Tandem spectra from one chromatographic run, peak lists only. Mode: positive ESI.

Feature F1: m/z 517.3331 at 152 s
strong (>30%): 195.0353 235.0768 459.2802
medium (5-30%): 116.9677 177.0239 194.0497 517.3367
weak (<5%): 134.9787 218.0471

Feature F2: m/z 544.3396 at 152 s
strong (>30%): 485.2628 544.3373
medium (5-30%): 146.9848 339.2935 509.3869
weak (<5%): 184.0749 245.1349 484.2159 514.8116 542.6109

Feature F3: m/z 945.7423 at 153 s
strong (>30%): 603.4658 663.4829
medium (5-30%): 321.2108 381.2293 885.7147 945.7408
weak (<5%): 307.1942

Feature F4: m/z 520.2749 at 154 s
strong (>30%): 520.2809
medium (5-30%): 195.0364 379.3138 400.1880 459.2086 459.2185 477.2346 477.2636
weak (<5%): 192.9540 459.2372

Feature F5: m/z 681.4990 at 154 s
strong (>30%): 327.2267 681.5009
medium (5-30%): 184.0718 331.2865 332.2853 351.2510 351.3088 377.2648 399.1843
weak (<5%): 417.1957

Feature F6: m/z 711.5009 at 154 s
strong (>30%): 651.4859
medium (5-30%): 295.1950 321.2095 429.2516 711.5041
weak (<5%): 369.2315

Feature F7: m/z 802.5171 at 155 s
strong (>30%): 459.2166 520.2665 741.4721 802.5250
medium (5-30%): 477.2327
weak (<5%): 283.2584 538.2664 742.2769

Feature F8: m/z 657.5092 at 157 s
strong (>30%): 327.2261 640.3132
medium (5-30%): 584.2504 657.5009
weak (<5%): 353.2651 583.2517

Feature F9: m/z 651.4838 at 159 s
strong (>30%): 651.4852
medium (5-30%): 184.0711 295.1951 321.2072
weak (<5%): 185.0724 313.2105 339.2235 369.2307 591.4877 649.3636

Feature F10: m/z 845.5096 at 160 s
strong (>30%): 350.2588 515.2369 515.3964 563.2540 845.5153
medium (5-30%): 325.0343 489.2234 514.2324 680.5352 721.4784

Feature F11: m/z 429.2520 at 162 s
strong (>30%): 295.1936 429.2507
medium (5-30%): 309.2078 313.2052 369.2316

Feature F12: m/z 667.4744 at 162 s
strong (>30%): 337.2923 667.4786
medium (5-30%): 658.9672
weak (<5%): 177.1126 336.2890 525.1779 581.2238

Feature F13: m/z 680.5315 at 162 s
strong (>30%): 184.0736 313.2720 314.2760 315.2804 331.2844 332.2873 333.2883 350.2593 350.3127 515.3932

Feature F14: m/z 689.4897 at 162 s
strong (>30%): 689.4971
medium (5-30%): 359.2257 680.9754
weak (<5%): 133.0837 184.0742 313.3197 345.1986 347.2199 548.3992 629.4791

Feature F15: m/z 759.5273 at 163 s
strong (>30%): 429.2504 759.5287
medium (5-30%): 295.1943 313.2040 369.2336 607.4634 625.4658 699.5020
weak (<5%): 387.2479

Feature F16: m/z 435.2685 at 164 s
strong (>30%): 353.2626 435.2647
medium (5-30%): 104.9938 195.0358 314.9816 375.2216 375.2462

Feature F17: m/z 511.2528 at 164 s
strong (>30%): 451.2351
medium (5-30%): 184.0730 213.0026 317.3188 347.2234 353.2606 377.1992 390.9754 391.2166 450.9973

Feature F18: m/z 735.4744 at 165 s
strong (>30%): 379.2780 403.2812 404.2831 405.2877 427.0130 735.4821
medium (5-30%): 295.1939 607.4550 625.4666 699.4978

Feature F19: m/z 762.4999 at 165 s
strong (>30%): 432.2274 762.5033
medium (5-30%): 184.0730 295.1956 405.2859 700.5123
weak (<5%): 369.2199 404.2905 429.2586 703.5051

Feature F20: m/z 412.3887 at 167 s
strong (>30%): 59.0623 217.0180 218.0212 353.2616 412.3885
medium (5-30%): 100.1123 149.0242 151.0234 352.0343 395.2162

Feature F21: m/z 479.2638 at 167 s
strong (>30%): 345.2084 479.2633
medium (5-30%): 359.2218 419.2463
weak (<5%): 363.2174

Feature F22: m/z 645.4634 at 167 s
strong (>30%): 645.4657
medium (5-30%): 133.0843 315.2306 636.9559
weak (<5%): 89.0589 177.1110 221.1404 363.3138 560.3782 643.3828

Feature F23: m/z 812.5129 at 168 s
strong (>30%): 321.2117 322.2109 395.2449 455.2667 456.2700 482.2420 812.5156
medium (5-30%): 396.2472 456.2238 752.5386

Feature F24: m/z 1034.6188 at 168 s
strong (>30%): 637.3033 677.5015 678.5020 703.5130 704.5223
medium (5-30%): 347.2258 348.2281 581.2455 654.3329 1034.6161

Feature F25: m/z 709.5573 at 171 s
strong (>30%): 353.2630 379.2794
medium (5-30%): 709.5475

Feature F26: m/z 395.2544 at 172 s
strong (>30%): 201.0427 395.2523
medium (5-30%): 98.9401 140.9843 219.0625 321.2104 335.2244 378.3206
weak (<5%): 149.0297 195.0369

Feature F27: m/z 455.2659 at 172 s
strong (>30%): 321.2101 455.2662
medium (5-30%): 339.2193 395.2456

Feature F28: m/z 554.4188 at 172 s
strong (>30%): 376.2728 554.4207
medium (5-30%): 223.0512 244.1523 281.0501 321.2098 339.2150 339.2954 355.0681 371.0999

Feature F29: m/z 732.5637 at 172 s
strong (>30%): 340.2911 357.2988 358.3031 359.3043 375.3292 376.2728 554.4172
medium (5-30%): 266.2560 339.2891 376.3292

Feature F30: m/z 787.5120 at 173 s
strong (>30%): 321.2089 787.5109
medium (5-30%): 395.2460 431.2208 659.4833 751.5439
weak (<5%): 339.2221 677.5005 727.5091 727.5391

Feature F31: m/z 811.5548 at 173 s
strong (>30%): 321.2093 455.2670 811.5554
medium (5-30%): 395.2448 659.4904 751.5377
weak (<5%): 339.2199 345.2129 419.2425

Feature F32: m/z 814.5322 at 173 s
strong (>30%): 458.2422 814.5332
medium (5-30%): 321.2092 395.2487
weak (<5%): 339.2205

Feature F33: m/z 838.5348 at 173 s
strong (>30%): 482.2418 838.5312
medium (5-30%): 345.2090 419.2444 458.2433
weak (<5%): 321.2130

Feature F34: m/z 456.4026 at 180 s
strong (>30%): 100.1126 322.2126
medium (5-30%): 321.2093 336.2295 340.2221 396.2504 456.4020
weak (<5%): 83.0871 395.2502

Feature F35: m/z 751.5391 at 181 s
strong (>30%): 321.2093 395.2515 659.4877 691.5154 751.5323
medium (5-30%): 339.2233 395.0727 413.2628 455.2690 677.5010

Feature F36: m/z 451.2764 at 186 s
strong (>30%): 59.0627 195.0354 390.9673 391.2525 451.2764
medium (5-30%): 100.1139 116.9721 250.9929 352.2356 389.2625

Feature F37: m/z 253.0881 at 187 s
strong (>30%): 59.0627 116.9680 195.0361
medium (5-30%): 134.9776 253.0894

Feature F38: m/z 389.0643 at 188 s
strong (>30%): 116.9681 195.0359
medium (5-30%): 371.0547 389.0647
weak (<5%): 134.9788

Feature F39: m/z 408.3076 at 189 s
strong (>30%): 221.1739 250.1768 408.3074
medium (5-30%): 81.0192 149.0230 206.1507 248.1642 266.1711 362.3048 406.2894

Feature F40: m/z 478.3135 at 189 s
strong (>30%): 100.1124 195.0352 358.2666 478.3151
medium (5-30%): 83.0952 284.3336 357.2643 373.2471 374.2492
weak (<5%): 55.0584

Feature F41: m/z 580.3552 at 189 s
strong (>30%): 195.0355
medium (5-30%): 116.9672 580.3563
weak (<5%): 439.3353

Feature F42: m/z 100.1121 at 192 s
strong (>30%): 55.0569 83.0875 100.1139
weak (<5%): 53.0406

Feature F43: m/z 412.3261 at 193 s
strong (>30%): 217.0175 218.0210 275.2576 352.3151
medium (5-30%): 100.1111 303.2690 351.3064 352.0433 395.3199 412.3253

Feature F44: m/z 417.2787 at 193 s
strong (>30%): 357.2680 417.2763
medium (5-30%): 127.1599 296.9961 337.3276 357.2195 381.3087 382.2964 400.2416 400.3305

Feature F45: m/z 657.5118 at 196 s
strong (>30%): 373.2374
medium (5-30%): 313.2637 367.2832 373.2868 640.5014
weak (<5%): 87.0448 358.3550

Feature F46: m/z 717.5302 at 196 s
strong (>30%): 373.2403 717.5314
medium (5-30%): 239.0010 391.2461 657.5182 682.5067
weak (<5%): 184.0726 433.0245 433.2529 523.3411

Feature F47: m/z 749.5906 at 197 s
strong (>30%): 405.2958
medium (5-30%): 367.2805 629.4752 689.4962
weak (<5%): 465.2520

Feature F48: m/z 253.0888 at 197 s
strong (>30%): 59.0627 116.9681 195.0352
medium (5-30%): 134.9786 253.0863
weak (<5%): 114.9509

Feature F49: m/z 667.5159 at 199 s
strong (>30%): 607.4944 667.5206
medium (5-30%): 309.2085 323.2238 341.2437 383.2473
weak (<5%): 195.0350 327.2203 563.2346 625.5123

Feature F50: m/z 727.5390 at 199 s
strong (>30%): 667.5169
medium (5-30%): 309.2091 323.2229 383.2441 443.2675 607.4931 727.5408
weak (<5%): 341.2326 367.2771 441.9846

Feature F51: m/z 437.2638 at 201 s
strong (>30%): 59.0625 256.9680 316.9932 355.2583 437.2660
medium (5-30%): 113.0582 195.0372 243.0923 304.9037 338.3086

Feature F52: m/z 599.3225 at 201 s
strong (>30%): 217.0163 405.2923
medium (5-30%): 195.0329 405.3221 481.2175 537.2026 539.2353 599.3198
weak (<5%): 177.1092 221.1260

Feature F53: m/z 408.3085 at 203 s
strong (>30%): 221.1745 250.1775 349.2396 408.3034
medium (5-30%): 81.0198 94.0268 149.0210 206.1509 266.1721 362.3011

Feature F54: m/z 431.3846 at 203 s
strong (>30%): 195.0346 237.0825 431.3842
medium (5-30%): 116.9700 227.1685 244.1926 312.2957 349.2391
weak (<5%): 311.2909 371.2334

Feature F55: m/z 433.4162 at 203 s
strong (>30%): 100.1114 195.0343 373.2394
medium (5-30%): 116.9678 217.0196 238.9915 239.0026 247.1447 375.1957 416.2637

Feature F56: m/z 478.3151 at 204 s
strong (>30%): 100.1120 195.0391 478.3221
medium (5-30%): 83.0836 88.0769 107.9678 116.9694 371.1198 460.3707
weak (<5%): 383.2580

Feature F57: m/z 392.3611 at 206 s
strong (>30%): 59.0626 113.0601 149.0218 150.0266 333.2792 392.3632
medium (5-30%): 234.2046 271.9380 280.1631 375.1975

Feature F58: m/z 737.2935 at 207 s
strong (>30%): 427.0108 737.2944
medium (5-30%): 324.9079 445.0229 543.2612
weak (<5%): 232.9826

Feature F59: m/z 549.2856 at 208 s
strong (>30%): 217.0152 238.9990 355.2586 549.2834
medium (5-30%): 349.2467 355.3800 447.2151 489.2564
weak (<5%): 195.0355 431.2413

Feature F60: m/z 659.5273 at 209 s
strong (>30%): 349.2408 650.9654
medium (5-30%): 89.0603 133.0869 177.1123 367.2508
weak (<5%): 221.1368 341.3433 385.3634 524.8269

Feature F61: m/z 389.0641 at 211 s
strong (>30%): 195.0354
medium (5-30%): 116.9677 371.0532 389.0644
weak (<5%): 134.9780

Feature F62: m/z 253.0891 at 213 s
strong (>30%): 59.0624 116.9678 195.0359
medium (5-30%): 134.9780 253.0896
weak (<5%): 114.9501

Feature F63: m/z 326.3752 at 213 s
strong (>30%): 326.3784
medium (5-30%): 309.2285
weak (<5%): 55.0604 59.0529 99.0831 181.0112 195.0346 268.2884 309.1623 309.2098

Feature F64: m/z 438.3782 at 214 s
strong (>30%): 239.1466 421.3467 438.3741
medium (5-30%): 89.0619 133.0870 149.0253 311.2731 337.2443 339.3409 403.2952

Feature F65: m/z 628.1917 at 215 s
strong (>30%): 355.0692 371.1004 628.1926
medium (5-30%): 207.0293 223.0623 266.9970 281.0537 341.0147 429.0917 445.1202

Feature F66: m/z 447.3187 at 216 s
strong (>30%): 59.0627 195.0347 253.0878 387.2563 447.3145
medium (5-30%): 116.9689 134.9775 371.0549 373.2378 389.0669

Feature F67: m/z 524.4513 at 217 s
strong (>30%): 507.4214 524.4498
medium (5-30%): 89.0597 133.0872 177.1096 184.0729 489.3497
weak (<5%): 381.3042 489.3849 506.3545

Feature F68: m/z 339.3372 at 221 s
strong (>30%): 98.9755 159.0001 219.0177 310.3102 339.3350
medium (5-30%): 177.0026 195.0329 219.0486 256.9621 321.3386

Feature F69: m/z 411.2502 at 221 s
strong (>30%): 217.0179 411.2485
weak (<5%): 149.0244 150.0255 293.0056 312.2874 312.3231

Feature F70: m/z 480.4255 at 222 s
strong (>30%): 463.3952 480.4230
medium (5-30%): 281.0523 286.3108 355.0706 360.2832 376.2640 427.3591 439.3151 463.1291

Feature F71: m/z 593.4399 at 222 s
strong (>30%): 533.2447 593.4392
medium (5-30%): 89.0604 195.0363 217.0153 284.2915 301.1381 399.2521 535.3515 584.9268

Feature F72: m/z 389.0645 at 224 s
strong (>30%): 116.9678 195.0358
medium (5-30%): 371.0534 389.0638
weak (<5%): 134.9780 149.0229

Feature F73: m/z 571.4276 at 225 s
strong (>30%): 195.0356 571.4273
medium (5-30%): 89.0617 116.9680 133.0847 371.2231 372.2349 407.3089 511.2037 562.9109

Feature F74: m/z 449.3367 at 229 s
strong (>30%): 59.0625 449.3325
medium (5-30%): 116.9659 195.0324 255.0057 304.8828 330.9302 431.0254
weak (<5%): 372.9852

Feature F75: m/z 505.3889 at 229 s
strong (>30%): 496.8764 505.3901
medium (5-30%): 89.0611 133.0859 177.1101 195.0350 362.2194 503.2968
weak (<5%): 116.9714 488.3696

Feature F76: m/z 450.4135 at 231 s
strong (>30%): 195.0355 347.3156 450.4125
medium (5-30%): 59.0631 89.0609 116.9683 133.0876 151.0959 256.2998 433.3889

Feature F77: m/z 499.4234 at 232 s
strong (>30%): 59.0632 499.4208
medium (5-30%): 195.0418 288.9550 321.2112 372.9667 373.9722 392.0030 482.3319 482.3871

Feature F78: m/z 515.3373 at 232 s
strong (>30%): 515.3391
medium (5-30%): 59.0641 195.0371
weak (<5%): 125.1116 194.0820 237.0813 321.2079 321.2504 321.3351 473.2007

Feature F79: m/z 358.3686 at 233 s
strong (>30%): 341.0930 358.3667
weak (<5%): 196.9183 229.0434 256.9642 265.2527 312.3227 313.3280 340.3565 341.1832

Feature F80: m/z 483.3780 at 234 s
strong (>30%): 349.2419
medium (5-30%): 133.0853 283.1774 284.1721 363.2589 367.2498 423.2777 466.3874 474.8624 483.3766

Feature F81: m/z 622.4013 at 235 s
strong (>30%): 100.1121 622.4016
medium (5-30%): 83.0879 184.0729 428.3520 527.2151
weak (<5%): 525.3793 557.2502 587.3168 605.4402

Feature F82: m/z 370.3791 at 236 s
strong (>30%): 59.0617 370.3831
medium (5-30%): 311.2948 312.3252 314.3009 353.3356
weak (<5%): 353.3560

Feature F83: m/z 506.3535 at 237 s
strong (>30%): 195.0356
medium (5-30%): 116.9672 237.0907 506.3573
weak (<5%): 134.9826

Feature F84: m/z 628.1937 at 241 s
strong (>30%): 355.0688 371.1009 628.1924
medium (5-30%): 223.0640 266.9977 281.0529 297.0816 341.0166 429.0879 445.1201

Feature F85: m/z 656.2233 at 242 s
strong (>30%): 656.2247
medium (5-30%): 355.0777 371.1057
weak (<5%): 207.0318 223.0633 389.1089 445.1146 486.1593 551.9874 639.2999

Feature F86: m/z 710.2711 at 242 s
strong (>30%): 710.2741
medium (5-30%): 100.1126 133.0884
weak (<5%): 83.0940 393.2695 521.4435 599.0253 648.1410 657.5222 701.4324

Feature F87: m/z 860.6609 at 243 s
strong (>30%): 860.6627
medium (5-30%): 184.0733 842.5892 843.6402
weak (<5%): 177.1140 657.5095 675.5391 824.6097 842.5289 857.8993

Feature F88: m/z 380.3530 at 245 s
strong (>30%): 380.3493
medium (5-30%): 195.1215 251.0473 338.9694 363.3164
weak (<5%): 133.0857 149.0233 195.0401 256.9668 363.2963

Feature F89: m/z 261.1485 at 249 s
strong (>30%): 98.9764 159.9998
medium (5-30%): 54.9878 99.9791 140.0029 141.0042 158.9998 159.0316 160.0376 201.0292

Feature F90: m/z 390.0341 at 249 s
strong (>30%): 149.0231 195.0352 196.0432 373.3344
medium (5-30%): 116.9647 167.0311 311.2918 329.9560 372.0541

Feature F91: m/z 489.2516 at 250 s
strong (>30%): 317.1047 489.2535
medium (5-30%): 160.9891 204.9796 222.9956 237.0895 265.0052 273.1123 335.1183 377.1307

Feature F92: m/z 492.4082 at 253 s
strong (>30%): 100.1127 101.1162
medium (5-30%): 83.0868 102.0927 102.1195 251.0469 307.1105 363.1698 419.2316 475.2967

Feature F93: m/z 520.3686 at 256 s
strong (>30%): 195.0353 520.3680
medium (5-30%): 116.9685 326.3416
weak (<5%): 503.2994

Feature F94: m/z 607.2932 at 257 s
strong (>30%): 217.0173 413.2648 607.2900
medium (5-30%): 184.0730
weak (<5%): 301.1427

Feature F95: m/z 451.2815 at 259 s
strong (>30%): 59.0628 390.9711 451.2804
medium (5-30%): 60.0662 195.0364 232.9790 304.8609 330.9614 356.9389 391.2377

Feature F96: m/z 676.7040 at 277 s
strong (>30%): 338.3409 339.3447
medium (5-30%): 303.3043 304.3064 321.3141 322.3185

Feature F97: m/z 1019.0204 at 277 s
strong (>30%): 344.3482 681.6796
medium (5-30%): 1019.0209
weak (<5%): 343.3465

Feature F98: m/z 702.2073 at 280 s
strong (>30%): 341.0178 355.0698 371.1018 429.0879 445.1176 702.2104
medium (5-30%): 223.0637 266.9990 281.0514 667.1732

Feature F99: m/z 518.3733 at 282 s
strong (>30%): 361.1925 417.2546 473.3154 518.3738
medium (5-30%): 249.0672 305.1307
weak (<5%): 100.1139 360.3217

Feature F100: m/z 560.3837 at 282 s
strong (>30%): 473.3152 560.3829
medium (5-30%): 88.0770 361.1919 417.2539
weak (<5%): 305.1263 525.4032

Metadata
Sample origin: Homo sapiens
Method: positive mode QTOF
Material: cultured liver cells
Strain: Huh-7
Dataset: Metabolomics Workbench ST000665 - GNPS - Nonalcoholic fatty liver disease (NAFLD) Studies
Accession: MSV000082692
